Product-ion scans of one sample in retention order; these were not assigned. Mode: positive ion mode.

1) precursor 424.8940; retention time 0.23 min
M (5-20%): 82.9455 112.8954 114.8930 158.9661 172.8494 191.0416 191.0770 199.9885 216.9261 226.9439 232.8921 237.0404 238.8405 244.8740 268.8142 268.8605 288.9203 296.8584 382.0284 390.9848. S (20-50%): 96.9221. Vs (above 50% of base peak): 381.0230.

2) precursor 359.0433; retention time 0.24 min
W (below 5%): 112.8963 132.0030 171.9906 178.0097 197.9730 228.0258 232.9037 243.0323 255.0309 257.0448 270.0488 271.0565 314.7556 341.0374 352.9619. M (5-20%): 199.9904 204.0214 287.0606 301.0399 315.0546. S (20-50%): 269.0474. Vs (above 50% of base peak): 359.0436.

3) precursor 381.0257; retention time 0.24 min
M (5-20%): 82.9457 126.9767 140.9060 191.0390 196.8648 198.8583 200.8609 204.0543 206.8957 207.0427 221.0668 254.8244 264.8546 269.0408 309.0400 320.8069 323.0214 337.0363 361.0139. S (20-50%): 80.9504. Vs (above 50% of base peak): 203.0519 381.0219.

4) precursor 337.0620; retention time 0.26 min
W (below 5%): 132.0036 138.0529 146.0173 156.8786 164.9192 175.0473 178.0124 189.0607 205.0316 217.0538 219.0379 221.0500 233.0515 235.0638 247.0616 261.0455 275.0607 293.0763. M (5-20%): 203.0767 204.0248 279.0555. Vs (above 50% of base peak): 337.0620.

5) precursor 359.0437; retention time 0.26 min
W (below 5%): 145.0734 146.0204 199.9908 204.0243 226.0062 243.0334 255.0304 257.0455 270.0520 287.0577. M (5-20%): 301.0383 315.0543. S (20-50%): 269.0496. Vs (above 50% of base peak): 359.0434.

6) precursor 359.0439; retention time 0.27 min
W (below 5%): 134.0193 160.0341 165.0522 199.9907 203.9947 204.0237 209.1624 226.7595 228.0194 255.0308 257.0519 270.0523 271.0649 287.0667 313.0335 315.0575 320.9407 338.0688 357.0377. M (5-20%): 269.0470 301.0370. Vs (above 50% of base peak): 359.0436.

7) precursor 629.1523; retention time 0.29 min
M (5-20%): 315.0802 338.0651 629.1534. Vs (above 50% of base peak): 337.0609.

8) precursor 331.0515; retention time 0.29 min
W (below 5%): 114.0693 154.0156 175.0378 183.0438 195.0514 198.8991 199.0762 203.0333 207.0428 208.0240 213.0487 224.9931 227.0336 267.9609 269.0430 289.0295 306.0736. M (5-20%): 225.0532 243.0650 287.0542 305.0629. Vs (above 50% of base peak): 331.0518.

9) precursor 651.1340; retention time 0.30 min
W (below 5%): 317.0818. M (5-20%): 199.9904 269.0476 316.0794 360.0489. S (20-50%): 651.1325. Vs (above 50% of base peak): 315.0797 359.0439.

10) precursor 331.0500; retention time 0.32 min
W (below 5%): 288.0576 291.9677. M (5-20%): 109.9928 121.0062 181.0647 183.0440 190.0370 195.0491 198.0075 210.0253 210.9343 217.0698 225.0494 238.8641 243.0685 251.0344 261.0744 269.0398 306.0701. S (20-50%): 287.0580 305.0632. Vs (above 50% of base peak): 331.0534.

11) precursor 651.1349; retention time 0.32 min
M (5-20%): 316.0841 360.0450 651.1364. Vs (above 50% of base peak): 315.0805 359.0432.

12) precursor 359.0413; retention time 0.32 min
W (below 5%): 138.0556 160.0371 165.0538 177.0098 187.9832 191.0393 255.0390 270.0536 271.0717 287.0577 302.0414 313.0150 316.0668 323.0349 339.0423. M (5-20%): 199.9949 204.0215 257.0476 269.0492 301.0389 315.0595. Vs (above 50% of base peak): 359.0424.

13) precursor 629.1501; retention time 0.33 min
M (5-20%): 315.0789 338.0630 629.1500. Vs (above 50% of base peak): 337.0614.

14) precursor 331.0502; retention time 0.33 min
W (below 5%): 128.0005. M (5-20%): 83.0864 132.0678 149.0054 150.9757 154.0214 162.9771 164.9279 201.0563 213.0660 225.0566 238.8587 243.0015 243.0637 259.0098 263.0635 269.0483 287.0174 288.0519. S (20-50%): 287.0548 305.0656. Vs (above 50% of base peak): 331.0485.

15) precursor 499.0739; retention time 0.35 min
M (5-20%): 142.0069 154.9675 164.9267 199.0764 202.0199 213.9984 236.9991 241.0490 243.0584 252.9748 269.0442 270.0536 339.9754 350.0705 362.0694 406.1076 424.9934. S (20-50%): 287.0559 305.0627 332.0464 349.0557. Vs (above 50% of base peak): 331.0434.

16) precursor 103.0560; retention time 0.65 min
M (5-20%): 95.0501. Vs (above 50% of base peak): 103.0551.

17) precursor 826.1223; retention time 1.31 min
W (below 5%): 475.9754 496.1824 579.1080. M (5-20%): 147.0665 188.0706 203.0502 206.1012 383.0606 411.9719 452.0523 499.0172 594.9958 623.0477 644.0267 645.7248 653.8836 673.8282 682.6797 698.4577 810.8895. S (20-50%): 205.1016. Vs (above 50% of base peak): 622.0259.

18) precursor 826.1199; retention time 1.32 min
M (5-20%): 249.0548 294.9251 569.0265 620.9026 621.8742 622.9598 623.0347 624.0345 641.7827 644.0282 673.7522 692.8494 709.9836 740.9267 747.0125 762.3130 765.9952 767.9806 774.9289. S (20-50%): 205.0964. Vs (above 50% of base peak): 188.0708 622.0294.

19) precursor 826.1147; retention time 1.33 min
M (5-20%): 195.0629 206.1089 270.9816 291.9419 374.9513 411.9902 477.9897 556.9735 621.9114 643.9518 653.6286 694.6938 694.7945 737.9808 777.9498 781.0349 799.8088 805.1283. S (20-50%): 623.0358. Vs (above 50% of base peak): 188.0716 205.0976 622.0250.

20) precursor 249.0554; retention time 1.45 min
S (20-50%): 97.9965 111.0808 120.9308 136.0508 144.9917 163.0408 165.0085 176.1832 176.9907 179.0574 206.8184 207.0132 211.0446 215.0170 216.0307 223.0598 223.0842 224.9461 225.9773 242.9537 246.0684. Vs (above 50% of base peak): 161.0223.

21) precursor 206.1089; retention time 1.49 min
M (5-20%): 144.0813 159.0911 189.0725. S (20-50%): 146.0594. Vs (above 50% of base peak): 188.0709.

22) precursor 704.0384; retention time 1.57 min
W (below 5%): 416.9811. M (5-20%): 644.9994. Vs (above 50% of base peak): 644.0125.

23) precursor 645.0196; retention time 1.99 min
S (20-50%): 564.9097. Vs (above 50% of base peak): 268.8843 365.1322 384.8474 394.9535 404.9521 472.9149 519.9760 522.8453 550.8790 562.8069.

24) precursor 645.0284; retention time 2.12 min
S (20-50%): 314.9054. Vs (above 50% of base peak): 83.0206 413.9956 506.2598 520.8182 522.7784 522.8464 527.2007 559.0716 567.4424 576.6957 598.7745 608.0909.

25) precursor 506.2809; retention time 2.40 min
M (5-20%): 142.0657 155.1261 159.0813 175.1206 222.8986 271.1004 323.6836 330.1241 377.8779 379.7304 406.9022 418.6937 420.9844 459.2447 473.2913 478.2459 482.5741 488.3171 500.0792 502.0308 503.6050. Vs (above 50% of base peak): 506.2845.

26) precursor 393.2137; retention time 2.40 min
W (below 5%): 336.1300. M (5-20%): 172.0425 303.9899 324.8959 337.1078. Vs (above 50% of base peak): 393.2133.

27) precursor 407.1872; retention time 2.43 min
M (5-20%): 86.0959 131.1077 140.0707 159.0924 160.0939 185.1250 195.0296 213.1172 225.1140 225.1746 229.0817 234.8671 273.7190 349.1787 359.2480 362.3773 370.8628 375.2478 383.8575 405.2298. S (20-50%): 288.2016. Vs (above 50% of base peak): 407.1866.

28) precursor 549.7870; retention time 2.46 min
W (below 5%): 83.0228 158.0899 159.0911 176.1256 201.1277 290.1913 296.1420 306.1198 308.9760 327.1080 385.2631 408.1626 477.7475 488.3147 520.8893 541.2891. M (5-20%): 110.0706 138.0667 175.1153 324.1419 435.1730. Vs (above 50% of base peak): 549.7897.

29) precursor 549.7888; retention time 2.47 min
W (below 5%): 140.0692 159.0865 160.0942 265.0181 271.1015 296.1536 331.1999 480.0013 488.3292 515.2249 540.7741. M (5-20%): 175.1186 198.0953 272.1822 294.0097 294.8865 306.1161 324.1459 360.8413 434.9232. S (20-50%): 110.0741. Vs (above 50% of base peak): 549.7873.

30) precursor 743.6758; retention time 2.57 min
W (below 5%): 463.2654 595.3181 671.9237 738.8484. M (5-20%): 173.0873 230.0719 240.1320 497.2025 578.2940 648.6533 680.3471 680.8408 680.8912 723.0059 737.6591 738.0148 738.3378 738.6525 738.7027 740.8439 741.2663. Vs (above 50% of base peak): 743.6827.

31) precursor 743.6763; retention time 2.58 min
M (5-20%): 143.0431 184.0725 337.1479 382.1608 383.1595 430.1520 498.2212 562.7371 637.9456 639.5739 648.2856 652.3353 661.4266 680.8448 681.3378 736.3470 736.6398 737.9984 738.0358 738.3325 740.3855. Vs (above 50% of base peak): 743.6760.

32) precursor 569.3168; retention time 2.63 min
W (below 5%): 323.1362 377.4110 566.7166. M (5-20%): 120.0776 167.0803 190.0925 244.9848 250.0419 267.1414 278.8932 384.7107 391.9545 392.1256 416.9299 437.9031 455.7405 481.0151 486.0042 486.8050 502.9307 527.2932. Vs (above 50% of base peak): 569.3129.

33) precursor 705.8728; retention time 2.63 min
M (5-20%): 173.1342 197.1340 260.9485 297.1945 365.0768 385.7186 452.2643 488.5892 505.0588 520.3145 541.9073 555.8364 594.9561 594.9876 629.8934 644.9364 655.8752 685.8662 686.6155 703.8906. S (20-50%): 645.0125. Vs (above 50% of base peak): 644.0089.

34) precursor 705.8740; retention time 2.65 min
M (5-20%): 83.0229 90.9772 126.0540 169.1347 226.1194 349.2057 391.7142 394.2282 420.2250 456.2589 474.2828 510.7811 519.7854 540.8557 568.3285 611.3099 614.0286 645.0027 699.7988 703.8892 705.8711. Vs (above 50% of base peak): 644.0144.

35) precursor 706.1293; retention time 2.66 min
M (5-20%): 173.1145 174.1326 212.8831 228.1389 274.0954 300.1996 319.2198 328.1625 355.6937 393.9543 403.2471 420.7411 463.8065 467.3002 545.8036 583.3104 622.6777 645.0141 646.0212 685.9564 704.3799. Vs (above 50% of base peak): 644.0140.

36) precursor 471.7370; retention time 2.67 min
M (5-20%): 106.0516 110.0720 150.0677 174.1229 183.0928 199.1781 245.1436 245.1863 282.1255 327.6537 336.1546 337.1665 340.1302 349.1411 364.4047 397.1855 398.9685 463.2237. S (20-50%): 132.1012 296.1424 324.1427. Vs (above 50% of base peak): 86.0978.

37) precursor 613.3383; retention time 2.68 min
M (5-20%): 147.1084 173.1272 341.1830 354.8362 400.1481 412.8026 412.9916 446.7982 471.7280 474.7788 489.9571 506.8421 517.0428 517.8908 521.2547 533.9812 538.6877 550.7900 565.0027 578.6081 611.2518. Vs (above 50% of base peak): 613.3472.

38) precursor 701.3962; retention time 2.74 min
W (below 5%): 196.1124 436.8408 481.6884 518.0214 555.3112 570.9942 636.7927. M (5-20%): 280.9271 379.9598 580.7846 645.0284 694.5416. S (20-50%): 701.4020. Vs (above 50% of base peak): 644.0124.

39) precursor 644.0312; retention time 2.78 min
Vs (above 50% of base peak): 135.0033 309.9488 310.7605 320.1848 342.8646 357.0570 370.2470 408.7900 463.0008 464.8026 492.8608 518.7141 551.0557 566.8323 576.4855 581.7963 584.8091 598.1759 604.0675 620.8998 641.2849 641.3140.

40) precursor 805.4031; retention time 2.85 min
M (5-20%): 145.0444 175.0370 185.1092 187.0261 189.0835 201.1198 260.8257 381.2238 398.0247 593.0680 677.0106 678.3396 697.8130 703.2974 710.8635 714.6223 715.9442 754.5554 799.0286 800.9750. S (20-50%): 644.0135. Vs (above 50% of base peak): 805.4099.

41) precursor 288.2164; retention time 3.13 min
S (20-50%): 86.0324 90.9787 143.0708 144.9922 155.0002 170.8572 171.0132 183.0615 223.1740 246.0408 247.0672 275.0499. Vs (above 50% of base peak): 85.0304 229.1401.

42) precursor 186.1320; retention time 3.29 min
W (below 5%): 83.0836 97.0497 143.9972 163.0876. M (5-20%): 89.0446 93.0412 116.9933 117.0736 127.0965 128.0857 156.0762 162.9987 164.1161 186.1309. S (20-50%): 181.1241. Vs (above 50% of base peak): 145.1059 163.1157.

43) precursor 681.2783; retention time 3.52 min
M (5-20%): 239.9433 255.2146 266.1383 277.0983 369.1520 370.1352 382.2075 395.0424 420.8750 449.2945 461.8176 472.2302 520.1312 529.2156 530.2291 532.9134 542.9136 622.9272. S (20-50%): 300.1459 430.1684. Vs (above 50% of base peak): 299.1393 429.1651.

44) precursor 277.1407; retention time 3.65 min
W (below 5%): 216.9674 229.9888 236.9194. M (5-20%): 161.1332 175.9846 239.2320 271.9105 275.1651. Vs (above 50% of base peak): 277.1394.

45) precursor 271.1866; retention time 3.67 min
M (5-20%): 90.0555 137.0817 245.0218 255.1564 256.1703. Vs (above 50% of base peak): 271.1871.

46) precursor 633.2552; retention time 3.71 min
W (below 5%): 178.8753 190.0919 200.0729 207.1144 255.1085 284.1077 343.1337 443.2083 523.1158 615.2505. M (5-20%): 124.0128 252.1167 300.1429 315.1345 327.1441 358.8789 427.1488 513.2089 514.3530. S (20-50%): 429.1682. Vs (above 50% of base peak): 299.1385 633.2612.

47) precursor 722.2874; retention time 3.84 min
M (5-20%): 171.1050 273.1180 276.9220 287.1326 294.7868 300.1490 315.1269 356.1471 366.7272 406.1456 407.1507 419.1503 420.1450 436.1500 559.7209 626.0272 659.1452 698.0279 705.2916. S (20-50%): 704.2735. Vs (above 50% of base peak): 299.1384 418.1433.

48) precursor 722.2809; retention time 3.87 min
M (5-20%): 212.0782 249.8289 251.1362 287.1413 296.8595 300.1438 301.1471 327.1553 341.2183 449.9772 491.0909 553.6714 560.2600 615.0071 705.2459 715.3445 722.2885. S (20-50%): 406.1430 419.1498 704.2825. Vs (above 50% of base peak): 299.1358 418.1407.

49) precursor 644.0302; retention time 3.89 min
Vs (above 50% of base peak): 136.0910 165.9211 204.9092 210.9165 226.9476 299.1573 305.2053 326.9174 340.1376 341.1895 357.1385 423.1927 430.8788 483.2495 503.1434 527.5757 538.9263 542.9624 564.9153 583.2222 617.0052 620.2551.

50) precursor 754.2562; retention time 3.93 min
M (5-20%): 97.0610 227.1246 286.1281 300.1510 329.0883 347.1062 395.9542 451.1340 456.1302 528.7457 583.4375 608.1341 696.2595 700.3867 718.0605 737.2563. S (20-50%): 450.1209 468.1192 585.2657 736.2557. Vs (above 50% of base peak): 299.1381 584.2640.

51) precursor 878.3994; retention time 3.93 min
M (5-20%): 87.0530 159.0885 179.0888 309.1268 326.1386 366.7597 391.9867 545.8871 570.8541 588.0995 595.2686 635.3345 685.7479 701.1284 751.0844 756.0108 757.9410 800.8787 811.2086 868.2204. S (20-50%): 593.2630. Vs (above 50% of base peak): 308.1253.

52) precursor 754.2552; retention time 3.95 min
M (5-20%): 83.0217 129.0527 149.0203 156.1019 252.8796 294.9618 341.1636 438.1113 488.8866 575.0312 586.2624 616.7678 671.1062 674.3438 679.9628 737.1908. S (20-50%): 450.1122 736.2358 737.2510. Vs (above 50% of base peak): 299.1406 584.2733 585.2678.

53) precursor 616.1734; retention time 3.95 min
M (5-20%): 121.0190 164.9578 168.0036 229.9231 240.9053 252.9384 274.9369 290.9204 393.9608 395.1240 400.0278 409.8828 413.1725 413.9828 415.9656 468.6833 498.1432 521.0986 559.3082 614.0409. S (20-50%): 540.0049. Vs (above 50% of base peak): 616.1743.

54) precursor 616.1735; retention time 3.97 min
M (5-20%): 131.0695 243.9428 289.9404 305.1061 311.2590 311.9359 391.9201 393.9739 415.9597 433.9913 470.8015 494.9419 498.8303 515.8019 520.1205 540.0070 556.7711 557.1533 569.2747 571.0215 614.1817. Vs (above 50% of base peak): 616.1803.

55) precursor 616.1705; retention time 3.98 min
S (20-50%): 99.9849 127.0078 229.9210 272.9249 273.1114 289.9406 346.0013 349.9645 350.9435 415.9732 416.9493 457.9229 457.9836 471.0963 505.1038 508.2740 525.1846 531.1518 540.0052 591.3658 614.1807. Vs (above 50% of base peak): 557.1473.

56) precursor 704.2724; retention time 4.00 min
M (5-20%): 84.9135 120.9893 126.9471 177.8838 346.9344 375.0374 439.0163 514.7729 528.3544 625.0638 625.2089 644.0638 645.2497 660.9544 667.0004 668.2364 669.2620 701.4796. S (20-50%): 299.1463 418.1491 645.0092. Vs (above 50% of base peak): 644.0010.

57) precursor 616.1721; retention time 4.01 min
S (20-50%): 186.9606 227.9212 246.9181 267.9416 274.9311 285.9481 289.9433 299.1295 313.1611 327.1354 336.9394 351.0927 393.9667 440.8423 464.1367 465.9370 476.0030 532.5253 555.0583 599.2574. Vs (above 50% of base peak): 290.9247 540.0090.

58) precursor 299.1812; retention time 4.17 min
M (5-20%): 175.0309 215.0824 245.2189 253.1339 253.1794 257.1206 263.2348 273.8750 282.2869. Vs (above 50% of base peak): 299.1844.

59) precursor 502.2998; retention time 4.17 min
M (5-20%): 115.0533 131.0835 139.1179 164.0048 173.0249 198.9929 199.1472 263.2398 263.9621 269.2229 270.2391 337.2800 346.1765 359.2547 435.9787 456.4584 467.2733 484.9855 502.2966. S (20-50%): 362.2758 457.2383. Vs (above 50% of base peak): 361.2733.

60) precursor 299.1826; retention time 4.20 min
W (below 5%): 282.2840. M (5-20%): 123.1193 239.2403 261.2208 265.2564 282.2227. Vs (above 50% of base peak): 299.1788.

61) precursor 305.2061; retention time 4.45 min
Vs (above 50% of base peak): 135.1123 176.0841 213.2338 234.9376 244.8895 265.9920 289.2117 289.2298.

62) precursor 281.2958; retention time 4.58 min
M (5-20%): 95.0912 168.9367 187.0585 197.9122 247.2412 264.2462. Vs (above 50% of base peak): 281.2964.

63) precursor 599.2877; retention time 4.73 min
M (5-20%): 107.9647 209.1927 216.8982 228.1168 271.1420 298.2167 299.0956 299.1543 301.1471 335.0689 339.2328 367.0011 385.7570 420.8867 441.1617 463.0538 494.1869 549.0838 563.3076 569.0906. S (20-50%): 314.1591. Vs (above 50% of base peak): 313.1523.

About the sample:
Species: Homo sapiens
Acquired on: maXis
Preparation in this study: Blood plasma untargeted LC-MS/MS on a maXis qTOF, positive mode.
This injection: material: blood plasma; method: LC-MS/MS positive mode maXis; clinical group: after antibiotics; time: 240 min after dosing; treatment: probe drugs (omeprazole, dextromethorphan, caffeine, midazolam)
Dataset: INN - Drug Metabolism Blood
Keywords: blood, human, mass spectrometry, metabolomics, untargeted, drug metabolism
